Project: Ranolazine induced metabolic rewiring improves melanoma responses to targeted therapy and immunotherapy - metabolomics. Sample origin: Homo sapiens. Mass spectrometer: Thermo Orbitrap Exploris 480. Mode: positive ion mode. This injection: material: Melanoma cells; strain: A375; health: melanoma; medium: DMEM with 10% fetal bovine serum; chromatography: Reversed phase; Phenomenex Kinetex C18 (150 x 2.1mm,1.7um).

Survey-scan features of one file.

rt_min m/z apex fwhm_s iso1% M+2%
3.26 160.074 1.3e5 3 - -
3.26 154.134 1.3e5 1 - -
3.26 284.295 1.3e5 1 22 -
3.26 170.096 1.2e5 25 - -
3.26 129.066 1.2e5 2 - -
3.26 175.098 1.1e5 2 - -
3.26 179.129 1.1e5 4 - -
3.26 200.093 9.9e4 3 - -
3.26 166.134 8.6e4 4 - -
3.26 178.099 8.5e4 4 - -
3.26 154.098 8.0e4 2 - -
3.26 164.101 7.8e4 2 - -
3.26 280.263 7.5e4 5 - -
3.26 180.124 7.0e4 5 - -
3.26 190.109 6.5e4 4 - -
3.26 189.113 6.4e4 2 - -
3.26 164.118 6.3e4 4 - -
3.26 862.626 5.9e4 5 - -
3.26 270.279 5.3e4 1 - -
3.26 176.093 4.4e4 5 - -
3.26 183.160 4.3e4 6 - -
3.27 126.103 9.3e5 1 - -
3.27 111.092 8.9e5 1 - -
3.27 112.087 7.2e5 1 - -
3.27 110.071 6.8e5 2 - -
3.27 95.061 5.5e5 2 - -
3.27 101.071 4.8e5 2 - -
3.27 122.071 4.1e5 2 - -
3.27 98.071 3.4e5 2 - -
3.27 70.065 3.4e5 1 - -
3.27 136.087 3.1e5 2 - -
3.27 138.103 3.1e5 2 - -
3.27 167.129 3.1e5 2 - -
3.27 151.098 3.0e5 2 - -
3.27 140.118 2.9e5 1 - -
3.27 74.060 2.9e5 2 - -
3.27 149.082 2.7e5 2 - -
3.27 125.090 2.4e5 2 - -
3.27 125.107 2.4e5 1 - -
3.27 155.129 2.3e5 4 - -
3.27 101.035 2.3e5 2 - -
3.27 100.076 2.2e5 23 - -
3.27 107.061 2.2e5 2 - -
3.27 84.081 2.2e5 2 - -
3.27 131.082 2.1e5 2 - -
3.27 114.103 2.0e5 1 - -
3.27 101.107 2.0e5 1 - -
3.27 100.039 1.9e5 1 - -
3.27 88.076 1.9e5 24 - -
3.27 169.145 1.8e5 2 - -
3.27 72.081 1.7e5 2 - -
3.27 84.064 1.7e5 1 - -
3.27 109.076 1.7e5 2 - -
3.27 100.063 1.5e5 2 - -
3.27 142.134 1.4e5 1 - -
3.27 86.079 1.4e5 2 - -
3.27 115.050 1.4e5 2 - -
3.27 181.145 1.3e5 2 - -
3.27 127.087 1.3e5 2 - -
3.27 150.103 1.3e5 2 - -
3.27 108.068 1.2e5 2 - -
3.27 121.064 1.2e5 2 - -
3.27 115.087 1.2e5 2 - -
3.27 194.140 1.2e5 4 - -
3.27 135.079 1.1e5 2 - -
3.27 76.039 1.0e5 2 - -
3.27 227.408 9.6e4 4 - -
3.27 152.082 9.3e4 2 - -
3.27 206.140 8.7e4 1 - -
3.27 142.098 8.4e4 2 - -
3.27 103.087 8.3e4 4 - -
3.27 137.082 8.1e4 2 - -
3.27 143.082 8.0e4 2 - -
3.27 139.123 7.1e4 4 - -
3.27 115.123 7.0e4 2 - -
3.27 129.102 7.0e4 1 - -
3.27 71.060 6.9e4 2 - -
3.27 127.123 6.9e4 2 - -
3.27 165.077 6.7e4 4 - -
3.27 170.092 6.2e4 3 - -
3.27 296.258 6.2e4 1 - -
3.27 156.150 5.5e4 4 - -
3.27 84.044 5.4e4 2 - -
3.27 181.108 5.3e4 5 - -
3.27 86.060 5.1e4 4 - -
3.27 86.097 5.1e4 2 - -
3.27 139.074 4.9e4 3 - -
3.27 84.056 4.8e4 6 - -
3.27 210.171 4.6e4 4 - -
3.27 144.138 4.3e4 6 - -
3.27 157.097 4.3e4 4 - -
3.27 271.227 4.3e4 6 - -
3.27 441.189 5.3e4 2 - -
3.29 144.982 7.4e5 2 - -
3.29 153.113 2.7e5 3 - -
3.29 628.195 6.0e4 2 63 -
3.29 684.203 5.6e4 15 - -
3.29 554.463 5.3e4 2 33 -
3.29 167.129 1.6e5 3 - -
3.29 154.134 7.8e4 2 - -
